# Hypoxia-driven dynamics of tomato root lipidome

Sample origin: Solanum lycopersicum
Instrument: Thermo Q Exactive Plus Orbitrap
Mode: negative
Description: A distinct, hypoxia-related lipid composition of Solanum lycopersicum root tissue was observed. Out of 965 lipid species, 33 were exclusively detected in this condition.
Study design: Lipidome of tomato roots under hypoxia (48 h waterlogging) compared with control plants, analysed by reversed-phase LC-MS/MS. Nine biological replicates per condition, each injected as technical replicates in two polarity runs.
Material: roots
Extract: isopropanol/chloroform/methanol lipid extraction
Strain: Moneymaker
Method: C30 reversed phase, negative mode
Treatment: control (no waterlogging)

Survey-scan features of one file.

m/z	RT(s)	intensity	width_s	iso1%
145.050	1587	4.1e5	73	-
180.972	1589	4.3e5	8	-
113.023	1589	2.6e5	20	-
154.973	1589	2.6e5	8	-
261.914	1589	2.3e5	95	-
195.024	1589	2.2e5	8	-
165.836	1589	2.1e5	15	-
241.856	1589	2.1e5	8	-
243.853	1589	1.4e5	8	-
264.934	1589	1.4e5	8	-
183.897	1589	1.3e5	24	-
260.916	1589	1.2e5	29	-
251.885	1589	1.2e5	11	-
190.859	1589	1.1e5	16	-
173.868	1589	1.1e5	10	-
175.865	1589	9.3e4	10	-
246.852	1589	9.1e4	8	-
129.878	1589	9.1e4	8	-
131.875	1589	7.1e4	6	-
250.847	1589	7.1e4	6	-
397.889	1589	7.0e4	10	-
329.902	1589	5.8e4	94	-
127.036	1589	5.4e4	10	-
223.028	1590	2.9e5	8	-
163.839	1590	2.5e5	13	-
172.829	1590	1.5e5	15	-
359.084	1590	1.1e5	8	-
167.833	1590	7.4e4	15	-
313.079	1592	4.7e5	6	-
117.935	1592	4.4e5	13	-
165.040	1592	4.1e5	6	-
285.065	1592	1.1e5	6	-
240.059	1592	9.9e4	6	-
913.714	1595	2.5e5	7	70
209.849	1597	3.3e5	29	-
214.846	1597	1.8e5	10	-
180.859	1597	1.4e5	28	-
178.858	1597	1.2e5	16	-
198.880	1597	9.4e4	21	-
902.718	1597	7.4e4	7	-
643.179	1597	7.3e4	34	55
334.855	1597	6.9e4	8	-
258.901	1597	6.6e4	28	-
335.856	1597	6.1e4	5	-
193.854	1597	6.0e4	16	-
200.858	1597	5.0e4	10	-
112.998	1600	8.0e4	40	-
313.079	1605	4.6e5	6	-
165.040	1605	3.9e5	6	-
223.028	1605	2.2e5	6	-
112.946	1605	2.1e5	55	-
359.084	1605	1.1e5	6	-
285.065	1605	9.6e4	10	-
240.059	1605	8.4e4	10	-
927.730	1607	1.5e5	10	61
112.944	1608	1.8e5	13	-
112.980	1610	2.1e5	39	-
112.998	1610	8.3e4	18	-
915.730	1612	1.8e5	6	67
113.024	1613	2.1e5	5	-
112.981	1613	2.0e5	23	-
206.850	1615	3.1e5	28	-
208.848	1615	2.4e5	10	-
211.850	1615	1.6e5	10	-
195.879	1615	1.0e5	10	-
212.845	1615	7.2e4	10	-
182.856	1615	5.9e4	11	-
221.878	1616	4.9e5	28	-
162.892	1616	3.7e5	28	-
187.888	1616	2.7e5	29	-
214.851	1616	2.0e5	8	-
136.890	1616	2.0e5	8	-
194.878	1616	1.8e5	6	-
164.888	1616	1.5e5	8	-
198.880	1616	1.1e5	8	-
177.859	1616	9.8e4	8	-
161.889	1616	9.4e4	6	-
135.894	1616	8.4e4	8	-
174.828	1616	6.7e4	26	-
166.890	1616	6.2e4	13	-
927.730	1620	1.8e5	8	55
146.965	1621	8.2e4	13	-
192.856	1621	6.8e4	26	-
163.839	1623	2.5e5	13	-
165.836	1623	2.5e5	13	-
264.934	1623	1.1e5	15	-
129.878	1623	7.9e4	11	-
129.975	1623	5.4e4	10	-
144.027	1625	9.2e4	11	-
313.079	1626	5.1e5	6	-
165.040	1626	4.4e5	6	-
223.028	1626	2.6e5	6	-
359.084	1626	1.3e5	6	-
112.997	1626	8.4e4	15	-
433.103	1626	7.8e4	6	-
241.056	1626	7.5e4	5	-
149.008	1626	7.3e4	13	-
297.047	1626	6.8e4	15	-
315.075	1626	6.2e4	8	-
915.730	1631	3.9e5	6	65
336.856	1631	6.9e4	10	-
643.179	1631	5.5e4	6	-
333.856	1633	5.5e4	24	-
929.745	1634	1.9e5	6	-
139.003	1634	1.0e5	1287	-
210.916	1634	7.5e4	157	-
165.040	1636	4.1e5	6	-
223.028	1636	2.1e5	6	-
285.065	1636	1.3e5	10	-
314.078	1636	1.0e5	18	-
241.056	1636	7.2e4	13	-
315.076	1636	6.9e4	11	-
166.039	1636	5.0e4	13	-
112.944	1639	1.8e5	19	-
941.745	1641	4.1e5	8	64
112.980	1641	1.9e5	26	-
313.079	1644	4.1e5	6	-
113.024	1644	1.9e5	11	-
116.920	1646	4.9e5	262	-
117.935	1646	4.5e5	28	-
280.898	1646	4.4e5	6	-
241.856	1646	3.0e5	79	-
243.853	1646	1.7e5	83	-
136.890	1646	1.7e5	11	-
193.879	1646	1.6e5	8	-
192.878	1646	9.7e4	6	-
158.889	1646	8.1e4	6	-
929.745	1651	2.2e5	8	-
313.079	1652	4.7e5	8	-
165.040	1652	3.5e5	6	-
223.028	1652	2.4e5	6	-
359.084	1652	1.2e5	6	-
285.065	1652	1.1e5	8	-
149.008	1652	5.0e4	29	-
943.761	1655	4.5e5	7	67
113.023	1655	2.4e5	15	-
112.981	1655	2.0e5	36	-
397.889	1659	7.1e4	78	-
211.846	1659	5.4e4	13	-
248.831	1659	5.3e4	34	-
170.832	1660	4.3e5	113	-
117.935	1660	4.2e5	15	-
188.887	1660	3.2e5	112	-
165.040	1660	3.2e5	6	-
196.878	1660	3.1e5	102	-
168.835	1660	2.7e5	109	-
319.873	1660	2.5e5	86	-
246.852	1660	2.0e5	55	-
250.847	1660	1.2e5	63	-
321.870	1660	7.9e4	52	-
248.947	1660	7.9e4	11	-
112.998	1660	7.5e4	15	-
249.089	1660	5.7e4	18	-
157.900	1667	1.2e5	115	-
943.761	1670	4.3e5	8	61
248.849	1670	1.9e5	94	-
146.923	1670	1.3e5	19	-
112.998	1670	7.7e4	19	-
957.776	1673	4.0e5	6	65
268.876	1673	6.7e4	52	-
112.945	1675	2.0e5	23	-
172.829	1680	2.2e5	97	-
190.879	1680	1.5e5	96	-
198.880	1680	1.1e5	83	-
112.972	1683	5.1e4	16	-
113.023	1686	2.6e5	29	-
112.980	1686	2.2e5	57	-
983.792	1688	2.2e5	8	70
228.906	1689	1.8e5	154	-
113.024	1689	1.3e5	16	-
146.922	1689	1.2e5	6	-
112.997	1689	8.3e4	13	-
248.836	1689	5.0e4	13	-
194.883	1691	9.6e4	105	-
174.828	1691	8.2e4	65	-
127.002	1691	5.7e4	186	-
281.899	1699	5.0e4	28	-
313.239	1701	1.4e5	1070	-
997.807	1701	1.2e5	6	63
191.883	1701	5.9e4	47	-
357.011	1701	5.2e4	99	-
355.074	1702	7.7e4	109	-
112.981	1704	2.2e5	58	-
296.893	1704	5.0e4	34	-
985.807	1706	2.0e5	8	71
250.965	1706	1.5e5	115	-
248.973	1706	1.0e5	39	-
248.950	1706	8.1e4	34	-
161.045	1709	5.2e4	384	-
117.935	1715	4.3e5	23	-
293.049	1715	1.3e5	117	-
112.998	1715	9.0e4	36	-
162.887	1715	8.5e4	88	-
243.953	1715	6.6e4	84	-
163.839	1717	2.8e5	78	-
264.934	1717	2.8e5	102	-
165.836	1717	2.5e5	86	-
170.943	1717	2.3e5	107	-
146.965	1717	2.0e5	96	-
320.060	1717	1.4e5	125	-
226.963	1717	6.2e4	23	-
314.097	1719	1.2e5	170	-
286.027	1719	1.1e5	122	-
127.036	1719	1.0e5	86	-
167.833	1719	8.1e4	55	-
520.910	1719	5.8e4	53	-
112.946	1720	1.3e5	11	-
103.975	1724	6.4e4	83	-
112.991	1725	5.2e4	15	-
113.023	1727	2.9e5	31	-
144.027	1727	1.9e5	109	-
129.975	1728	9.9e4	81	-
248.950	1730	8.3e4	13	-
103.039	1732	2.7e5	745	-
407.169	1732	2.4e5	136	-
225.061	1732	9.9e4	824	-
194.853	1732	7.1e4	146	-
198.966	1732	5.7e4	100	-
198.001	1732	5.3e4	126	-
294.950	1733	2.6e5	118	-
112.945	1733	2.2e5	16	-
146.922	1733	8.5e4	26	-
384.935	1735	4.4e5	110	12
248.973	1735	1.1e5	15	-
248.833	1735	8.3e4	76	-
113.024	1736	1.7e5	10	-
112.980	1738	2.4e5	52	-
234.924	1740	9.2e4	102	-
174.828	1740	6.4e4	34	-
316.947	1741	9.0e4	97	-
119.946	1741	7.5e4	79	-
408.172	1741	6.7e4	99	-
112.988	1743	1.6e5	13	-
224.999	1743	6.2e4	94	-
677.682	1743	5.6e4	45	57
272.020	1745	7.8e4	96	-
249.085	1745	5.6e4	15	-
149.023	1745	5.5e4	195	-
145.050	1746	4.2e5	180	-
112.998	1746	8.1e4	23	-
260.878	1746	5.4e4	160	-
172.940	1748	9.0e4	45	-
288.865	1749	3.7e5	251	-
112.981	1749	2.2e5	6	-
255.822	1749	1.6e5	84	-
248.972	1749	7.9e4	18	-
284.867	1751	3.2e5	374	-
112.945	1751	2.2e5	21	-
289.866	1753	2.2e5	227	-
258.876	1758	1.1e5	139	-
248.974	1758	8.9e4	15	-
249.089	1759	6.1e4	62	-
433.369	1759	5.1e4	183	-
112.998	1761	7.9e4	13	-
286.865	1764	2.2e5	147	-
112.946	1764	2.0e5	13	-
285.032	1766	8.4e4	113	-
223.046	1766	7.8e4	767	-
265.148	1766	5.2e4	194	-
181.989	1767	5.6e4	107	-
211.850	1769	3.7e5	105	-
182.856	1769	1.2e5	128	-
705.713	1769	5.5e4	42	47
287.866	1770	3.6e5	259	-
232.986	1770	2.4e5	131	-
255.876	1770	7.4e4	139	-
153.868	1770	6.9e4	102	-
112.980	1772	2.2e5	26	-
177.859	1772	2.2e5	123	-
179.859	1772	1.2e5	118	-
256.875	1772	9.8e4	76	-
292.868	1774	2.4e5	177	-
257.819	1774	1.5e5	91	-
112.998	1774	7.1e4	11	-
369.243	1774	6.0e4	42	-
193.854	1774	5.5e4	178	-
212.845	1775	1.5e5	126	-
128.034	1775	7.6e4	849	-
135.894	1775	6.7e4	76	-
395.998	1775	6.4e4	157	-
182.861	1777	1.4e5	113	-
231.885	1779	5.3e4	113	-
259.816	1782	8.1e4	92	-
155.865	1782	5.0e4	75	-
113.023	1783	2.8e5	11	-
176.858	1783	1.6e5	107	-
211.846	1783	1.2e5	87	-
196.854	1783	8.1e4	125	-
112.998	1783	7.5e4	31	-
214.851	1785	4.4e5	149	-
193.086	1785	5.1e4	193	-
150.888	1785	5.0e4	159	-
111.007	1787	7.0e4	31	-
523.510	1787	6.7e4	84	-
214.846	1792	3.5e5	121	-
121.028	1792	3.5e5	442	-
112.980	1792	2.1e5	26	-
397.369	1792	7.1e4	113	-
369.194	1792	7.0e4	39	-
179.856	1792	6.4e4	75	-
317.930	1792	5.1e4	147	-
112.981	1793	2.1e5	39	-
213.847	1793	1.4e5	109	-
151.039	1793	6.9e4	253	-
178.858	1795	2.2e5	125	-
252.877	1795	7.5e4	113	-
235.855	1795	5.4e4	32	-
184.858	1795	5.1e4	91	-
180.855	1796	8.0e4	83	-
425.400	1796	6.8e4	120	-
174.860	1800	2.1e5	121	-
453.432	1800	9.4e4	136	-
158.892	1800	7.3e4	37	-
372.227	1801	6.7e4	154	-
551.541	1801	5.1e4	97	-
181.837	1803	4.3e5	165	-
216.848	1803	1.5e5	110	-
439.416	1803	9.4e4	96	-
295.182	1803	9.1e4	113	-
509.494	1803	9.0e4	87	-
181.856	1803	5.8e4	78	-
180.859	1804	3.3e5	134	-
416.228	1804	3.0e5	209	19
369.243	1804	6.6e4	18	-
162.019	1806	1.5e5	831	-
467.447	1806	1.1e5	108	37
495.479	1806	7.6e4	118	-
325.185	1806	7.0e4	165	-
327.254	1806	5.8e4	357	-
138.018	1808	4.5e5	339	-
211.097	1808	5.3e4	108	-
183.834	1809	1.5e5	121	-
197.081	1809	6.8e4	144	-
481.463	1811	1.0e5	115	-
112.945	1814	2.0e5	34	-
179.840	1816	4.7e5	159	-
397.163	1816	8.6e4	78	-
166.050	1816	6.1e4	155	-
165.978	1816	5.4e4	225	-
259.854	1816	5.4e4	58	-
361.187	1817	1.1e5	448	32
158.081	1817	7.1e4	268	-
112.998	1819	8.3e4	26	-
371.225	1821	4.2e5	586	-
203.799	1821	5.6e4	52	-
160.841	1822	2.0e5	120	-
164.835	1822	7.7e4	91	-
215.128	1824	5.9e4	31	-
112.980	1826	2.2e5	39	-
537.525	1826	6.2e4	126	44
239.067	1827	1.1e5	623	-
242.082	1827	8.4e4	263	-
459.291	1827	6.3e4	117	-
384.263	1829	2.9e5	315	-
162.838	1830	1.9e5	117	-
233.166	1830	7.9e4	115	-
422.186	1830	6.7e4	107	-
339.200	1830	5.6e4	159	-
193.815	1832	3.2e5	99	-
198.808	1832	1.4e5	104	-
222.811	1832	1.1e5	99	-
241.758	1832	6.4e4	89	-
158.892	1832	5.1e4	11	-
208.061	1832	5.0e4	245	-
194.082	1835	3.5e5	748	-
395.166	1835	1.1e5	99	39
124.990	1838	1.3e5	639	-
112.998	1838	7.2e4	18	-
163.112	1840	7.0e4	225	-
369.194	1840	6.1e4	159	-
595.861	1842	1.1e5	136	-
519.173	1842	8.6e4	28	-
195.085	1842	5.1e4	225	-
112.944	1845	2.0e5	28	-
200.805	1845	7.4e4	70	-
215.009	1847	6.7e4	130	-
405.195	1847	5.9e4	66	-
221.082	1847	5.8e4	136	-
112.990	1848	9.1e4	50	-
311.169	1848	7.7e4	152	-
222.044	1848	5.2e4	235	-
113.023	1850	3.1e5	11	-
115.002	1851	5.6e4	212	-
218.817	1853	2.7e5	156	-
137.023	1853	2.2e5	691	-
158.892	1853	6.8e4	21	-
385.266	1856	7.1e4	23	-
367.907	1860	2.9e5	264	-
112.997	1860	9.1e4	37	-
381.959	1860	5.6e4	185	-
360.193	1861	8.7e4	130	-
121.028	1866	3.3e5	451	-
112.980	1868	2.5e5	68	-
112.972	1868	6.3e4	36	-
440.822	1868	5.2e4	242	-
277.821	1869	1.9e5	146	-
297.925	1869	5.4e4	196	-
170.090	1869	5.0e4	131	-
325.844	1871	8.1e4	195	-
180.066	1871	5.4e4	220	-
